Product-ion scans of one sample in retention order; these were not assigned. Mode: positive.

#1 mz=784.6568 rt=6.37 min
ion 124.9994: 3
ion 184.0726: 100
ion 185.0757: 38
ion 186.0774: 15
ion 758.5614: 2
ion 759.5664: 4
ion 760.5685: 3
ion 770.5638: 4
ion 780.5455: 3
ion 782.0605: 8
ion 782.5626: 3

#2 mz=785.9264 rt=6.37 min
ion 184.0730: 100
ion 185.0757: 31
ion 186.0768: 18
ion 783.0553: 2

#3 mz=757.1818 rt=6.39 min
ion 124.9992: 8
ion 184.0725: 100
ion 185.0767: 7

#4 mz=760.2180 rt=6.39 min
ion 124.9994: 4
ion 184.0725: 100
ion 185.0755: 35
ion 186.0770: 10
ion 757.5486: 3
ion 758.1345: 4
ion 758.5623: 3

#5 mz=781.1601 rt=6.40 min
ion 184.0722: 27
ion 185.0751: 6
ion 186.0769: 4
ion 597.4808: 2
ion 598.4860: 4
ion 721.4677: 2
ion 722.4747: 5
ion 758.5615: 4
ion 760.5714: 3
ion 761.5732: 100

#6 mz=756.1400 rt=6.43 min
ion 124.9967: 5
ion 184.0712: 100

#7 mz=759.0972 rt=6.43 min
ion 86.0974: 5
ion 124.9993: 11
ion 184.0722: 100
ion 184.8489: 2
ion 184.9596: 5
ion 185.0743: 16
ion 496.3348: 3
ion 756.1317: 5
ion 756.5499: 3
ion 757.1329: 5

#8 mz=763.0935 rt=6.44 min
ion 124.9991: 5
ion 184.0724: 100
ion 185.0752: 11
ion 758.5621: 25
ion 759.5646: 43

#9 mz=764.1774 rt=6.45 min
ion 184.0714: 13
ion 185.0758: 2
ion 186.0760: 2
ion 579.5275: 16
ion 623.4973: 100
ion 758.5588: 15
ion 759.5628: 25
ion 762.5732: 15

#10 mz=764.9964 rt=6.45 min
ion 184.0718: 3
ion 579.5283: 16
ion 623.4962: 100
ion 624.5009: 16
ion 758.5622: 5
ion 759.5642: 8
ion 762.5764: 5

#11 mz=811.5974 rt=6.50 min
ion 184.0724: 42
ion 185.0749: 5
ion 186.0763: 3
ion 808.5785: 71
ion 811.5886: 100

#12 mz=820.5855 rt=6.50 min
ion 184.0718: 25
ion 185.0749: 1
ion 808.5758: 9
ion 810.5839: 1
ion 811.5872: 49
ion 820.5774: 100

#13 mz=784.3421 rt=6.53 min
ion 124.9997: 3
ion 184.0728: 100
ion 184.9601: 4
ion 185.0749: 10
ion 186.0771: 3
ion 522.3521: 2
ion 782.0682: 11

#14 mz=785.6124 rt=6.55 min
ion 124.9997: 2
ion 184.0730: 100
ion 185.0758: 24
ion 783.0685: 8

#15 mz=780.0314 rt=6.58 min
ion 184.0726: 39
ion 339.2877: 3
ion 575.5015: 3
ion 597.4827: 11
ion 625.5161: 44
ion 721.4728: 15
ion 758.5656: 100
ion 759.5679: 19
ion 760.5707: 5
ion 766.5521: 60

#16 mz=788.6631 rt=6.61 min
ion 184.0727: 31
ion 185.0752: 5
ion 186.0770: 4
ion 746.5646: 100

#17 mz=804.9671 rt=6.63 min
ion 184.0724: 24
ion 784.5810: 17
ion 796.5806: 100

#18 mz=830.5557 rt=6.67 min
ion 184.0726: 18
ion 647.4967: 3
ion 771.4863: 3
ion 782.5627: 100
ion 830.5609: 20

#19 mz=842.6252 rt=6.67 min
ion 184.0715: 20
ion 647.4946: 6
ion 771.4869: 7
ion 782.5614: 65
ion 784.5774: 100
ion 830.5580: 40
ion 842.6278: 23

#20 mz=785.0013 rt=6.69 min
ion 86.0974: 3
ion 124.9995: 8
ion 184.0722: 100
ion 184.8497: 2
ion 184.8629: 2
ion 184.9593: 5
ion 185.0724: 7
ion 496.3358: 3
ion 772.5763: 5
ion 782.0685: 11

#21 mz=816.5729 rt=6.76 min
ion 184.0720: 28
ion 385.2697: 5
ion 390.2732: 2
ion 633.5179: 2
ion 758.5628: 27
ion 773.5778: 2
ion 774.5833: 72
ion 816.5842: 100

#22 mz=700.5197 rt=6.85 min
ion 266.2855: 2
ion 279.2693: 3
ion 306.2772: 2
ion 337.2711: 79
ion 364.2572: 32
ion 390.2700: 2
ion 460.2813: 2
ion 559.5029: 17
ion 700.5219: 100

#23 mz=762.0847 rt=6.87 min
ion 124.9999: 4
ion 184.0729: 100
ion 185.0759: 22
ion 186.0773: 3
ion 757.6164: 10
ion 759.1440: 2

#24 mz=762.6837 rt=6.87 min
ion 124.9996: 3
ion 184.0728: 100
ion 185.0757: 37
ion 186.0774: 16
ion 760.1458: 8

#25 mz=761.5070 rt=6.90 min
ion 86.0975: 3
ion 124.9997: 6
ion 184.0725: 100
ion 184.8495: 3
ion 184.8634: 3
ion 184.9595: 6
ion 185.0748: 30
ion 496.3353: 2
ion 497.3394: 3
ion 758.5651: 5
ion 759.1477: 16

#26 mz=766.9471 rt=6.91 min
ion 184.0723: 41
ion 185.0756: 5
ion 186.0770: 3
ion 625.5150: 3
ion 763.5895: 100

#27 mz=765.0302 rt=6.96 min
ion 184.0720: 12
ion 185.0755: 5
ion 186.0770: 5
ion 577.5150: 100
ion 718.5344: 70

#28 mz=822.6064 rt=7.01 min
ion 184.0716: 23
ion 185.0747: 1
ion 651.5266: 29
ion 792.5732: 50
ion 810.5933: 2
ion 811.5934: 2
ion 812.5948: 1
ion 822.5995: 100

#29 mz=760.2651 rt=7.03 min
ion 86.0976: 2
ion 124.9998: 5
ion 184.0726: 100
ion 184.8500: 3
ion 184.8632: 2
ion 184.9600: 6
ion 185.0662: 4
ion 185.1659: 3
ion 496.3366: 5
ion 577.5129: 2
ion 748.5782: 4
ion 750.5414: 5
ion 758.1472: 17

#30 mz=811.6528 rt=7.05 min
ion 124.9996: 4
ion 184.0726: 100
ion 184.9599: 3
ion 185.0753: 27
ion 782.5655: 8
ion 808.9998: 14

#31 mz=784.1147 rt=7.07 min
ion 184.0721: 60
ion 627.5298: 3
ion 628.5325: 3
ion 629.5354: 18
ion 770.5983: 100

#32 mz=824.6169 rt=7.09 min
ion 124.9999: 2
ion 184.0723: 81
ion 524.3665: 2
ion 810.5931: 100
ion 824.6072: 30

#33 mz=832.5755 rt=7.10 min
ion 184.0716: 14
ion 627.5302: 2
ion 649.5109: 13
ion 765.4755: 2
ion 773.5012: 15
ion 810.5932: 60
ion 824.6081: 54
ion 832.5750: 100

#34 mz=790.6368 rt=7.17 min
ion 184.0724: 24
ion 185.0750: 3
ion 186.0764: 3
ion 774.5947: 100

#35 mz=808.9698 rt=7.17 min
ion 146.9808: 3
ion 184.0720: 36
ion 185.0755: 3
ion 186.0774: 3
ion 603.5284: 5
ion 625.5106: 22
ion 626.5154: 3
ion 749.5034: 23
ion 750.5031: 3
ion 774.5937: 58
ion 786.5933: 3
ion 787.5997: 3
ion 788.5987: 3
ion 789.6023: 4
ion 790.6068: 100

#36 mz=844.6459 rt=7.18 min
ion 184.0727: 26
ion 786.5950: 55
ion 836.6102: 100
ion 844.6434: 13

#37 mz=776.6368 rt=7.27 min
ion 184.0722: 28
ion 185.0752: 7
ion 186.0765: 3
ion 294.3138: 3
ion 307.2974: 4
ion 385.2719: 100
ion 387.2867: 2
ion 392.2903: 44
ion 508.2786: 6
ion 635.5343: 27
ion 758.5410: 3
ion 774.0886: 3

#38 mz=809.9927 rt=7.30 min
ion 184.0728: 100
ion 603.5297: 17
ion 626.5130: 2
ion 744.5844: 62
ion 750.5110: 2

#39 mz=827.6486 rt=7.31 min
ion 184.0723: 45
ion 665.6197: 2
ion 809.5774: 6
ion 809.6454: 50
ion 810.5950: 76
ion 827.6575: 100

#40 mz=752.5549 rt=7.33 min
ion 203.1780: 1
ion 264.2677: 6
ion 269.2245: 1
ion 282.2778: 1
ion 294.3143: 1
ion 307.2973: 1
ion 361.2720: 36
ion 389.3024: 1
ion 392.2903: 20
ion 466.3246: 1
ion 484.2789: 3
ion 516.5105: 1
ion 534.5206: 8
ion 552.5305: 1
ion 611.5350: 12
ion 734.5411: 1
ion 752.5516: 100

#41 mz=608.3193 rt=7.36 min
ion 143.0153: 43
ion 161.0281: 4
ion 161.0879: 5
ion 224.0534: 5
ion 261.2186: 4
ion 279.1095: 7
ion 280.1187: 4
ion 281.1238: 9
ion 311.2546: 9
ion 313.2708: 7
ion 329.2118: 28
ion 335.1799: 6
ion 335.2584: 4
ion 336.1827: 5
ion 337.1774: 4
ion 338.1884: 4
ion 347.2213: 5
ion 515.4117: 54
ion 532.4393: 9
ion 552.2583: 3
ion 573.4827: 31
ion 608.3234: 100

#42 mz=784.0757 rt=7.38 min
ion 184.0728: 47
ion 185.0764: 3
ion 598.5499: 9
ion 722.5422: 12
ion 759.6418: 5
ion 761.5973: 100
ion 781.6135: 54

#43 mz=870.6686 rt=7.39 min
ion 184.0728: 35
ion 812.6101: 16
ion 836.6101: 100

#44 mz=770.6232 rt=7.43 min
ion 184.0726: 100
ion 629.5452: 41
ion 762.5938: 53
ion 768.1261: 2

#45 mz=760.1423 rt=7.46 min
ion 184.0726: 100
ion 185.0751: 5
ion 279.1133: 4
ion 605.3104: 12

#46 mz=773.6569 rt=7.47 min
ion 184.0723: 94
ion 185.0747: 7
ion 632.5633: 2
ion 759.6302: 15
ion 760.5805: 100
ion 762.5939: 3

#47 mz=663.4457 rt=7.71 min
ion 203.1790: 2
ion 263.2339: 3
ion 269.2240: 3
ion 287.2367: 3
ion 337.2712: 54
ion 339.2877: 71
ion 361.2718: 3
ion 439.2031: 5
ion 495.2625: 20
ion 527.4825: 2
ion 551.3246: 22
ion 601.5133: 100
ion 607.3824: 28
ion 619.5220: 22
ion 625.5139: 11
ion 636.5523: 54
ion 643.5255: 10
ion 660.5540: 12
ion 663.4470: 82

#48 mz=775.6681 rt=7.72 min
ion 184.0723: 48
ion 185.0753: 12
ion 186.0765: 4
ion 337.2719: 4
ion 339.2880: 5
ion 439.2020: 2
ion 495.2627: 7
ion 551.3223: 5
ion 580.5355: 11
ion 601.5143: 14
ion 607.3860: 7
ion 619.5234: 2
ion 636.5524: 9
ion 660.5505: 3
ion 663.4492: 21
ion 721.5016: 100

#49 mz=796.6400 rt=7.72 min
ion 184.0730: 100
ion 185.0757: 3
ion 580.5341: 3
ion 601.5150: 4
ion 613.5666: 4
ion 655.5648: 3
ion 663.4477: 6
ion 721.5017: 33
ion 721.5850: 3
ion 737.5590: 8
ion 775.5873: 7
ion 775.6530: 90
ion 794.0698: 3

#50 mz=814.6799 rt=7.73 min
ion 184.0732: 100
ion 185.0758: 3
ion 775.6541: 4
ion 796.6190: 58
ion 812.0197: 4

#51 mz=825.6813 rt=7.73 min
ion 184.0731: 31
ion 814.6288: 100
ion 825.6774: 44

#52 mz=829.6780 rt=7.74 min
ion 184.0727: 38
ion 814.6290: 79
ion 825.6789: 100
ion 829.6743: 50

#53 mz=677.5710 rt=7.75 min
ion 59.0623: 100
ion 133.0840: 4
ion 195.1210: 16
ion 195.1324: 2
ion 590.5621: 50
ion 590.5843: 12
ion 677.5753: 13

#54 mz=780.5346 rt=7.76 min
ion 184.0725: 21
ion 389.3024: 8
ion 392.2914: 3
ion 639.5654: 2
ion 773.6469: 100

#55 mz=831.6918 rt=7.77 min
ion 184.0723: 36
ion 773.6396: 2
ion 799.6605: 100
ion 831.6870: 16

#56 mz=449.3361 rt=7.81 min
ion 59.0624: 100
ion 149.0224: 56
ion 167.0308: 10
ion 191.0703: 4
ion 209.0772: 10
ion 216.9744: 4
ion 279.1577: 10
ion 391.2819: 41
ion 401.1957: 2
ion 419.3265: 3
ion 436.2203: 4
ion 436.3376: 48
ion 449.3372: 25

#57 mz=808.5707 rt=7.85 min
ion 146.9817: 1
ion 184.0727: 9
ion 294.3143: 1
ion 307.2993: 1
ion 339.2885: 12
ion 367.3203: 1
ion 392.2915: 6
ion 413.2659: 5
ion 589.5536: 4
ion 603.5325: 1
ion 625.5166: 5
ion 625.5673: 1
ion 628.5985: 1
ion 641.5059: 23
ion 730.5696: 30
ion 749.5046: 6
ion 749.5602: 2
ion 805.9952: 1
ion 808.5782: 100

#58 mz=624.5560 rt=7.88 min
ion 149.0224: 100
ion 167.0322: 25
ion 191.0680: 20
ion 209.0789: 23
ion 265.2544: 5
ion 279.1567: 18
ion 325.2744: 10
ion 327.2865: 8
ion 337.2769: 13
ion 339.2904: 13
ion 391.2811: 41
ion 478.3731: 4
ion 478.3951: 4
ion 589.5174: 37
ion 624.5591: 4

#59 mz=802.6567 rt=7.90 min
ion 184.0727: 50
ion 185.0758: 3
ion 758.5648: 42
ion 798.6316: 100

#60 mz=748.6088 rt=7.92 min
ion 184.0725: 23
ion 285.2416: 4
ion 313.2725: 95
ion 341.3034: 5
ion 429.3675: 2
ion 551.4987: 100
ion 569.5074: 6
ion 586.5375: 26
ion 607.5609: 24
ion 748.6097: 76

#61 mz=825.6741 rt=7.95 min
ion 184.0734: 94
ion 185.0760: 3
ion 766.5434: 2
ion 795.6672: 5
ion 813.6788: 100
ion 814.6758: 4
ion 815.6862: 2

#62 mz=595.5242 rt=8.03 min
ion 236.2359: 7
ion 237.2395: 4
ion 252.2670: 3
ion 253.2695: 2
ion 264.2665: 31
ion 265.2696: 30
ion 282.2782: 5
ion 283.2779: 3
ion 313.2714: 12
ion 339.2855: 11
ion 369.3487: 8
ion 370.3517: 16
ion 547.5575: 3
ion 559.5571: 9
ion 577.5156: 23
ion 577.5682: 100
ion 578.4625: 4
ion 595.5218: 11

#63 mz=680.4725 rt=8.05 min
ion 59.0627: 4
ion 149.0214: 18
ion 167.0322: 5
ion 236.2375: 7
ion 264.2665: 5
ion 279.1530: 5
ion 289.2558: 6
ion 337.2737: 6
ion 339.2837: 15
ion 341.3094: 7
ion 369.3532: 3
ion 383.3279: 14
ion 391.2840: 10
ion 558.5743: 5
ion 576.5729: 17
ion 607.3841: 6
ion 617.5086: 100
ion 617.5786: 4
ion 627.5326: 10
ion 645.5422: 4
ion 662.5615: 13
ion 663.4335: 4

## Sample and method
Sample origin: Homo sapiens
Study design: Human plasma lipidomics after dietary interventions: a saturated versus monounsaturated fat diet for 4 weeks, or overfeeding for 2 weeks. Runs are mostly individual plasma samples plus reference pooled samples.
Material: plasma
Data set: Metabolomics Workbench ST000668 - GNPS - Diet manipulation on the lipidome
